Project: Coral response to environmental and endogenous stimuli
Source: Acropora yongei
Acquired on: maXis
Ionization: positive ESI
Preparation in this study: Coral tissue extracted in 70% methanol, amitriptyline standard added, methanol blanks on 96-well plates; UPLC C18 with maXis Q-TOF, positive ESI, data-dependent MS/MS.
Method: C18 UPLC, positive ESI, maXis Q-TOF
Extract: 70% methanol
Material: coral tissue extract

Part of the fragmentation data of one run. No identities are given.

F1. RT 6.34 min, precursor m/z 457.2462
Mass,Int.
96.020,12
97.028,8
120.966,13
121.062,14
123.118,10
135.005,11
139.038,9
145.996,10
156.043,12
176.992,10
191.112,12
193.127,11
209.081,13
210.967,11
224.140,9
226.006,9
232.145,10
237.086,10
251.123,8
252.949,9
261.156,10
271.087,8
274.123,9
287.127,9
317.138,10
331.153,100
332.118,9
332.156,31
333.109,9
337.266,9
351.223,11
365.135,8
385.217,12
417.238,30
433.205,10
439.248,11

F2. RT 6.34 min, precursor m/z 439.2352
Mass,Int.
95.086,3
97.101,2
98.097,3
98.985,3
104.107,2
105.112,3
106.008,2
118.976,2
125.000,3
131.069,2
155.011,16
156.017,2
167.108,2
179.109,2
184.078,3
185.063,3
187.003,3
189.023,2
194.957,2
198.056,2
223.116,2
224.113,2
238.252,2
265.824,2
266.284,100
267.287,18
268.294,3
284.295,23
285.298,5
291.137,3
305.108,2
364.262,11
365.109,3
365.255,2
377.213,3
420.290,2

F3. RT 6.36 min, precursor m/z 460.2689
Mass,Int.
120.968,14
135.084,5
145.998,8
158.982,8
168.149,5
176.993,85
177.996,7
178.998,4
181.016,5
184.072,5
192.103,5
195.000,18
197.978,5
213.109,5
220.041,4
239.064,4
243.130,5
272.932,5
273.086,5
284.305,6
324.194,4
328.956,5
332.160,6
337.271,16
338.280,5
339.173,4
339.281,4
364.969,4
399.231,16
400.235,10
402.456,7
417.238,100
417.315,4
418.241,45
419.247,5
435.204,5

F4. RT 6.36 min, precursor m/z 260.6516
Mass,Int.
102.927,15
104.105,81
112.991,40
118.920,78
126.989,16
131.007,14
134.105,18
136.932,100
154.941,66
157.103,15
162.005,14
162.950,24
167.049,17
172.852,14
172.954,16
174.957,22
180.958,25
184.077,62
185.076,14
185.984,16
186.069,16
192.958,60
193.966,18
194.974,21
198.973,15
206.980,21
210.968,69
216.991,15
222.024,14
228.979,39
237.997,16
239.153,16
240.030,16
244.044,17

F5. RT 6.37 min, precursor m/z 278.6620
Mass,Int.
99.053,28
104.108,50
112.992,63
125.000,24
130.998,23
136.933,100
138.942,27
143.085,25
154.941,58
156.973,20
158.932,27
161.028,21
161.967,24
162.948,20
163.152,24
175.044,20
177.088,22
179.976,29
180.956,39
184.076,48
192.960,88
194.938,24
198.967,23
206.016,21
210.970,83
228.980,49
236.000,21
236.982,43
237.118,27
241.003,21
254.999,26
273.146,25
274.133,21

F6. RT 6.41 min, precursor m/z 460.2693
Mass,Int.
120.964,4
125.091,4
145.998,15
151.109,4
153.024,4
156.047,5
157.055,3
173.070,4
176.992,75
177.997,7
193.088,4
194.099,4
195.004,13
217.122,3
240.929,5
249.106,4
263.235,4
267.291,5
303.122,4
306.281,3
337.267,4
338.276,5
346.965,4
351.204,3
355.172,4
363.138,5
368.230,4
373.896,4
385.202,4
399.225,10
417.237,100
418.241,23
419.077,3
419.239,3
442.274,4
451.208,4

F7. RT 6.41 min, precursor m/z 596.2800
Mass,Int.
104.105,7
107.082,9
111.117,8
120.967,21
123.079,7
146.982,34
162.141,8
165.135,9
173.093,8
177.997,7
193.080,6
195.001,7
207.999,100
226.006,7
231.169,6
233.159,7
236.164,8
277.992,8
282.984,7
293.182,9
299.895,8
309.130,6
354.127,6
369.231,6
372.220,6
389.302,70
390.309,11
391.306,6
392.978,7
395.262,8
403.215,6
412.275,7
429.297,7
463.212,7
468.207,6
536.283,10

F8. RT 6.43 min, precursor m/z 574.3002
Mass,Int.
98.989,3
104.105,3
119.084,4
125.001,3
131.091,3
133.098,3
147.125,6
148.089,3
153.029,3
163.152,3
173.024,5
173.126,3
180.981,3
181.088,3
184.075,100
185.078,12
185.136,3
186.079,7
191.180,3
193.188,3
203.179,3
209.139,3
241.201,3
243.214,3
258.113,3
297.257,4
307.232,3
315.270,3
316.274,5
336.247,3
389.305,49
389.357,3
390.307,17
445.271,3
473.281,3
479.414,3

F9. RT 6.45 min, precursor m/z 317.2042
Mass,Int.
95.051,18
105.070,100
105.085,18
107.048,18
108.055,17
109.063,17
109.103,31
114.063,32
115.053,19
117.069,36
123.084,19
131.000,17
133.101,30
138.989,18
141.072,19
143.086,37
144.058,18
147.080,42
147.115,19
149.993,20
154.077,30
154.997,19
155.084,39
157.100,24
161.134,19
168.088,20
169.103,21
171.081,22
171.114,17
187.156,23
189.134,20
190.130,19
200.160,18
213.135,20
225.121,17
257.196,22

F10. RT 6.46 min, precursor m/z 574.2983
Mass,Int.
95.082,9
105.069,11
105.110,18
107.089,12
149.098,12
155.008,9
161.127,9
162.136,10
163.152,13
167.067,11
173.021,17
175.107,9
175.141,12
177.167,13
184.073,92
185.080,14
189.165,11
206.193,11
211.138,9
221.153,10
228.129,9
237.117,9
277.120,10
347.121,11
367.326,12
371.161,13
373.223,10
389.306,100
390.001,10
390.307,50
391.311,23
399.042,10
403.297,11
513.241,15
543.357,10
572.369,14

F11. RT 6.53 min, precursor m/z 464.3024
Mass,Int.
95.084,13
107.087,10
111.079,13
124.125,13
155.018,30
175.123,16
179.040,14
214.040,17
237.111,17
240.034,13
243.087,15
249.091,13
249.188,12
266.139,15
266.172,16
277.206,12
292.301,100
293.301,18
294.701,14
310.306,30
322.219,10
349.279,12
351.891,12
359.258,10
362.172,10
365.155,10
367.982,11
371.879,14
377.163,13
390.277,11
391.257,11
407.203,12
439.408,10
445.278,12
449.253,14
461.347,21

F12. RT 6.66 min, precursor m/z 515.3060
Mass,Int.
123.114,57
134.991,48
146.979,58
177.090,60
181.088,43
185.042,60
185.079,43
193.080,53
211.065,45
232.918,47
251.123,51
264.136,51
308.993,47
316.117,50
327.182,55
338.660,75
341.173,100
342.190,57
343.227,43
353.284,49
359.193,63
365.185,42
370.218,55
377.201,83
389.298,40
400.258,60
409.247,45
414.818,43
421.332,52
429.295,57
452.858,41
457.297,51
459.278,58
490.325,50
513.246,42
513.328,49

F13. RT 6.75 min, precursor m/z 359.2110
Mass,Int.
97.066,20
103.017,20
105.000,19
109.104,16
117.072,18
129.056,19
131.087,19
133.065,18
145.031,17
153.070,18
165.020,16
171.114,16
173.098,20
176.107,19
179.045,19
179.075,20
185.082,22
187.112,14
188.118,17
190.157,16
191.108,21
192.995,20
193.930,20
194.119,15
206.148,17
214.130,17
215.142,20
219.039,20
231.100,100
234.053,16
235.001,35
242.904,17
318.241,23
324.219,16
329.118,14
344.357,18

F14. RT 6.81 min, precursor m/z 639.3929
Mass,Int.
123.114,78
132.990,58
135.003,67
146.974,67
184.071,80
226.946,77
251.104,62
274.973,72
275.036,64
296.188,75
298.130,80
300.920,75
304.205,96
309.143,100
323.152,57
337.182,64
362.186,67
392.221,59
419.305,72
442.143,65
452.049,67
452.269,81
454.176,84
457.281,58
471.303,68
498.307,74
500.188,84
519.755,72
520.822,59
549.819,68
563.255,64
573.285,80
580.392,71
604.798,70
610.671,71
623.276,58

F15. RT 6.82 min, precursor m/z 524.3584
Mass,Int.
97.099,1
98.984,2
104.107,30
105.110,2
105.131,1
106.049,2
109.098,1
123.125,3
125.000,5
129.092,2
155.010,2
165.171,1
173.025,1
184.075,100
185.077,9
229.044,1
230.919,1
249.260,1
258.109,4
267.278,2
268.270,1
275.159,1
289.138,1
308.305,2
308.861,2
341.306,17
342.310,2
354.303,2
360.848,1
373.231,1
391.237,1
435.354,1
447.287,3
506.360,6
507.353,2
507.369,2

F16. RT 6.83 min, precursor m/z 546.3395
Mass,Int.
104.107,29
105.110,5
111.115,6
121.065,6
146.983,9
184.077,13
189.985,5
194.075,5
200.101,6
207.997,11
209.116,6
233.074,5
258.020,6
270.319,12
325.177,6
339.155,5
341.309,12
342.307,11
357.965,8
365.874,6
381.307,5
385.183,8
391.284,8
394.895,5
437.241,5
441.843,5
443.249,6
443.304,5
444.250,6
461.271,12
463.444,6
487.279,100
488.286,22
489.286,7
543.347,5
544.351,5

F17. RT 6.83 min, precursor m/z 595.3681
Mass,Int.
107.968,67
111.117,52
135.003,59
137.132,51
143.087,79
165.090,63
196.076,40
208.001,49
226.953,68
251.121,55
277.133,49
279.118,80
300.199,50
320.243,57
323.256,67
325.177,49
331.256,68
339.144,55
351.175,57
361.279,49
366.857,46
379.214,48
398.228,62
412.964,56
434.271,55
453.151,61
462.284,61
465.215,48
471.158,70
483.300,61
487.270,55
509.274,61
556.326,79
575.089,51
592.250,44
593.266,100

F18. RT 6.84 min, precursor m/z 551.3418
Mass,Int.
104.111,14
114.127,13
121.097,14
137.058,16
140.018,15
161.992,12
179.109,13
179.139,15
184.076,100
189.987,17
195.002,16
208.004,24
211.060,14
215.107,14
216.923,14
238.074,13
265.082,13
298.945,18
300.165,14
326.826,14
333.251,12
341.304,23
342.318,14
350.895,12
365.295,16
367.341,13
444.319,13
445.272,12
455.144,13
461.271,21
462.272,25
489.300,14
512.342,14
549.228,14
549.303,15
549.363,39

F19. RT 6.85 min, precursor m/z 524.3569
Mass,Int.
68.945,3
98.986,3
104.107,35
106.049,3
124.999,5
135.112,3
137.139,3
155.016,6
173.023,5
177.017,2
181.161,3
184.074,100
185.077,11
188.181,3
199.037,4
214.985,3
236.150,3
254.113,3
254.148,3
258.111,7
261.002,4
267.117,3
307.142,3
308.286,3
316.936,3
341.307,33
342.308,5
343.324,3
344.853,3
354.311,3
355.305,3
371.875,3
399.309,3
413.280,3
482.815,3
506.353,6

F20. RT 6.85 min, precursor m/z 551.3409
Mass,Int.
109.104,40
142.039,51
142.056,56
144.091,58
166.104,58
184.077,100
195.102,45
208.001,78
261.111,44
262.151,50
282.911,55
307.223,40
324.141,40
330.199,42
341.310,44
342.296,46
342.322,41
347.300,43
349.157,43
363.256,44
363.289,41
366.305,46
367.185,40
367.314,44
381.303,39
429.812,48
443.245,47
461.268,68
462.263,78
462.293,42
469.371,47
491.294,42
518.192,40
529.800,58
541.777,46
548.310,40

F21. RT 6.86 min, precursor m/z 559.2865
Mass,Int.
98.985,27
104.103,23
105.068,26
108.026,21
137.130,23
153.031,21
177.115,26
195.004,76
203.181,22
218.930,22
220.937,25
236.153,24
237.111,23
239.236,22
255.097,20
266.828,21
269.027,25
270.050,26
288.931,25
292.117,24
324.223,22
329.216,21
330.883,25
359.224,22
365.302,100
366.329,26
367.315,23
375.257,21
389.305,23
403.214,29
405.300,22
412.807,21
416.170,27
421.334,24
425.174,28
461.844,23

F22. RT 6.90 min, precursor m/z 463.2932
Mass,Int.
137.130,14
140.077,15
158.965,15
161.069,19
167.090,20
178.102,14
212.137,16
215.093,27
235.134,16
249.144,30
278.138,20
294.319,100
297.091,14
307.157,15
312.326,28
337.165,33
349.239,18
350.881,26
351.146,15
357.202,20
376.217,17
379.095,15
392.230,18
392.306,16
403.279,18
405.144,21
406.303,19
418.243,16
423.203,14
428.163,21
443.326,20
445.344,16
461.160,20
461.207,16
461.288,16
461.316,21

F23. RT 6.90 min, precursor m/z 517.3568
Mass,Int.
104.109,78
107.970,83
113.062,49
123.050,61
127.027,63
154.025,100
158.962,53
173.101,53
184.074,57
246.153,90
249.075,60
251.127,69
253.150,60
262.251,54
270.328,49
288.932,64
295.967,60
306.094,43
307.153,48
319.166,53
320.168,47
396.819,49
419.319,86
421.155,45
429.309,54
431.216,45
437.188,45
443.301,70
459.318,61
461.331,45
463.248,71
472.300,49
474.361,37
489.838,45
499.296,39
515.340,45

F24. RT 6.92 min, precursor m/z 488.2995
Mass,Int.
111.077,5
120.968,13
136.929,6
138.975,6
141.094,5
143.066,6
145.998,13
158.102,6
158.963,6
169.121,6
176.993,47
178.000,6
181.083,6
195.003,17
209.084,6
233.977,6
265.105,6
294.318,6
320.999,6
347.289,12
348.302,5
365.307,16
385.273,6
391.277,9
401.177,9
401.276,6
427.258,15
428.265,16
433.123,6
445.117,7
445.269,100
446.274,27
446.777,5
447.283,5
453.304,6
469.276,6

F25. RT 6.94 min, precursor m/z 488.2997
Mass,Int.
120.967,17
125.094,3
141.064,4
145.996,9
158.980,3
176.993,65
177.998,4
188.083,3
195.007,12
195.046,3
195.099,4
196.004,3
220.036,4
223.087,3
226.108,4
294.323,6
295.323,3
296.103,3
303.806,3
365.147,3
365.306,15
372.159,4
391.249,3
402.265,4
427.260,10
428.261,5
445.218,3
445.270,100
445.351,3
446.273,30
447.275,6
448.272,4
448.326,3
449.190,3
449.236,4
479.237,4

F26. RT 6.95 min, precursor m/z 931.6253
Mass,Int.
104.111,10
198.057,9
229.153,11
347.244,8
363.245,12
367.238,9
376.889,9
423.301,9
426.303,9
448.320,10
464.340,8
466.334,100
466.414,9
467.335,27
501.316,11
510.318,11
525.156,8
526.264,8
578.152,9
579.789,8
583.259,10
617.231,9
656.812,14
660.842,10
662.224,11
729.825,7
753.269,9
798.190,9
802.226,7
809.458,7
819.830,7
820.468,7
821.306,11
839.728,8
883.118,9
929.627,12

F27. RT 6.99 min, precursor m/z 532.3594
Mass,Int.
104.109,34
122.096,10
124.076,11
146.982,13
184.076,12
216.991,11
226.944,10
233.110,12
233.192,13
236.909,11
242.923,12
259.952,11
261.073,13
262.028,11
267.111,13
274.110,15
283.115,11
302.874,13
321.213,11
330.137,13
359.190,13
373.677,13
375.247,19
375.688,14
401.315,13
415.248,11
429.261,10
443.816,12
445.371,11
456.325,11
471.277,11
473.298,100
474.297,36
475.310,15
515.317,11
517.282,14

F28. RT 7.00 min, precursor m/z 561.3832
Mass,Int.
123.121,81
153.093,87
161.967,61
167.064,64
195.001,96
196.001,64
210.999,74
219.133,80
235.132,74
238.993,64
249.116,59
261.139,58
269.036,100
278.128,52
288.918,80
310.177,64
311.149,51
327.185,84
335.230,77
365.294,68
366.331,61
377.209,61
445.263,70
446.263,55
459.187,71
461.257,64
462.113,71
467.261,93
501.298,54
501.378,62
502.377,74
541.299,57
543.367,87
559.287,59
559.348,58
559.419,57

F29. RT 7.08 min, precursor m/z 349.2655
Mass,Int.
93.069,11
95.084,13
96.084,13
105.069,12
107.082,13
109.065,18
109.102,18
110.104,12
121.014,11
123.081,100
123.115,21
131.085,24
133.099,19
135.083,17
135.118,14
137.094,18
138.098,13
145.102,19
147.114,11
149.129,12
161.133,11
162.131,12
163.090,15
165.127,11
173.135,16
179.142,75
219.097,12
230.160,11
233.194,16
251.155,12
275.203,26
290.136,11
293.211,90
294.212,49
303.264,12
307.221,14

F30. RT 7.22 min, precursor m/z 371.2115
Mass,Int.
91.053,9
105.068,7
107.047,7
107.087,8
109.033,7
111.042,9
115.053,8
117.071,9
129.069,8
131.083,9
132.087,8
133.100,7
135.043,8
142.075,7
143.092,10
149.093,8
149.117,8
160.111,7
175.068,8
176.107,8
193.086,7
195.124,7
202.130,8
245.116,100
246.120,13
249.942,7
264.874,8
267.081,8
307.128,7
324.332,14
327.082,8
330.235,13
331.205,8
335.274,7
369.235,8
371.214,10

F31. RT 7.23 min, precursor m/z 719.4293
Mass,Int.
98.098,5
152.080,3
171.074,3
179.064,7
184.071,4
193.087,6
203.105,4
218.094,6
219.114,4
220.103,4
230.122,4
234.119,4
244.109,8
245.116,100
246.118,16
247.122,3
315.224,4
347.915,4
353.076,4
353.203,10
369.191,4
369.216,5
369.227,4
369.240,5
370.201,4
371.184,32
371.220,49
371.291,4
372.186,9
372.219,8
373.215,4
399.213,4
484.903,4
551.716,4
583.865,4
717.458,4

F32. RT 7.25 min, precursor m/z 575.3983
Mass,Int.
145.060,75
152.078,57
158.964,53
181.158,60
185.122,71
220.931,75
224.943,77
245.114,49
251.140,64
259.051,51
264.955,64
265.114,57
302.898,62
305.203,58
324.872,60
347.890,74
351.320,51
357.235,55
359.130,52
372.897,100
385.187,56
389.299,55
392.857,51
416.889,64
417.250,62
419.326,53
429.308,62
442.207,78
447.126,74
457.887,69
474.798,51
487.272,73
488.349,57
553.199,53
559.268,56
573.834,65

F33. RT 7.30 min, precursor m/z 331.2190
Mass,Int.
92.054,15
93.069,13
95.049,15
95.086,14
105.070,52
106.074,15
107.049,100
110.067,14
111.080,14
117.070,34
118.075,14
119.085,62
120.092,14
121.100,18
128.066,21
129.066,17
132.090,15
133.101,34
141.067,16
143.084,23
144.060,14
145.064,14
147.081,21
153.066,13
155.087,16
156.062,13
161.096,43
163.114,30
164.990,13
167.090,13
168.092,17
169.101,22
172.082,16
181.086,18
187.151,13
194.946,14

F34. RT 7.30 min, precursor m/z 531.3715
Mass,Int.
107.976,71
108.973,63
125.101,100
142.935,75
172.876,66
174.942,54
175.954,88
177.091,47
181.089,69
275.159,78
291.230,41
333.146,69
335.172,81
338.170,47
354.229,86
356.089,63
366.838,54
381.128,66
386.195,41
387.346,83
401.260,61
406.355,85
414.163,81
441.861,44
444.345,49
460.374,56
461.057,54
472.248,93
473.324,66
483.200,53
487.818,51
510.335,64
514.746,76
528.038,56
528.349,39
529.372,80

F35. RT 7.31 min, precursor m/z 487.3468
Mass,Int.
157.091,44
163.152,33
174.979,43
185.014,34
195.920,26
226.064,36
260.106,43
263.164,37
312.907,32
315.125,57
319.229,26
331.916,46
349.347,36
353.213,60
354.210,43
357.251,25
367.192,100
368.192,39
369.213,39
374.190,45
387.205,26
391.178,39
411.216,34
419.176,33
421.212,21
427.282,36
434.852,25
438.004,20
445.283,32
456.747,39
471.327,34
477.887,30
482.540,33
483.844,26

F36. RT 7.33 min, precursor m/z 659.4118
Mass,Int.
226.959,5
243.944,5
263.138,5
263.930,3
286.956,3
299.290,6
308.903,4
319.197,4
329.208,13
330.210,6
335.292,5
345.248,4
347.199,4
353.209,100
353.974,3
354.214,28
355.207,4
357.036,3
371.143,8
372.159,4
373.224,3
399.213,5
401.276,3
419.180,4
421.305,4
462.798,3
471.119,4
480.827,3
544.369,7
544.606,3
547.839,4
568.009,4
613.302,4
622.419,5
657.374,4
659.411,4

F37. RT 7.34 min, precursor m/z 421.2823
Mass,Int.
109.102,12
113.857,12
123.074,13
143.096,16
149.026,18
156.998,14
167.105,15
185.128,12
189.990,10
194.091,10
201.130,14
205.117,10
209.047,12
223.911,13
241.090,14
241.918,16
265.198,11
309.179,17
311.261,12
321.294,12
331.305,15
332.189,11
343.121,15
352.205,9
353.218,11
360.299,14
361.305,9
363.294,13
368.211,11
375.287,15
385.275,16
401.312,18
403.284,100
404.286,29
417.250,17
419.307,10

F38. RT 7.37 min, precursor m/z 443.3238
Mass,Int.
123.048,93
129.984,85
141.085,75
147.119,63
148.979,72
158.997,57
160.103,55
160.920,64
179.104,95
183.100,52
184.073,87
234.102,75
275.116,70
277.143,69
279.158,78
280.167,76
289.165,60
315.170,52
316.122,100
325.309,60
331.118,54
341.159,64
348.249,70
351.264,69
355.875,61
359.069,100
363.286,54
364.847,81
365.166,54
375.263,55
385.272,70
387.161,60
387.291,66
395.254,76
426.250,95
441.230,55

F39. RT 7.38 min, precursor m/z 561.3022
Mass,Int.
107.970,16
135.003,13
165.048,9
172.092,12
195.004,100
201.062,16
213.002,14
220.946,16
253.948,16
269.036,17
275.268,12
279.184,12
288.929,15
289.920,11
291.155,11
297.165,14
303.012,10
310.908,9
311.152,12
343.195,22
353.210,12
356.848,13
359.258,15
367.323,22
368.329,30
369.339,11
369.855,12
384.925,10
413.211,13
419.301,12
487.290,13
489.277,10
501.342,9
541.401,10
543.306,11
559.395,22

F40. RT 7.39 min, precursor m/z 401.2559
Mass,Int.
98.065,9
119.082,8
123.114,7
129.015,8
136.115,6
146.109,7
157.013,10
175.149,9
180.141,9
188.151,8
189.009,9
191.147,7
194.097,7
197.133,6
198.954,5
209.021,9
215.110,10
217.114,5
245.067,4
251.136,10
283.256,6
287.134,5
288.093,7
311.299,9
312.885,5
315.164,7
317.191,7
343.180,9
357.272,9
370.939,7
383.275,6
395.484,3
396.902,4
399.255,6
399.310,100
399.404,5
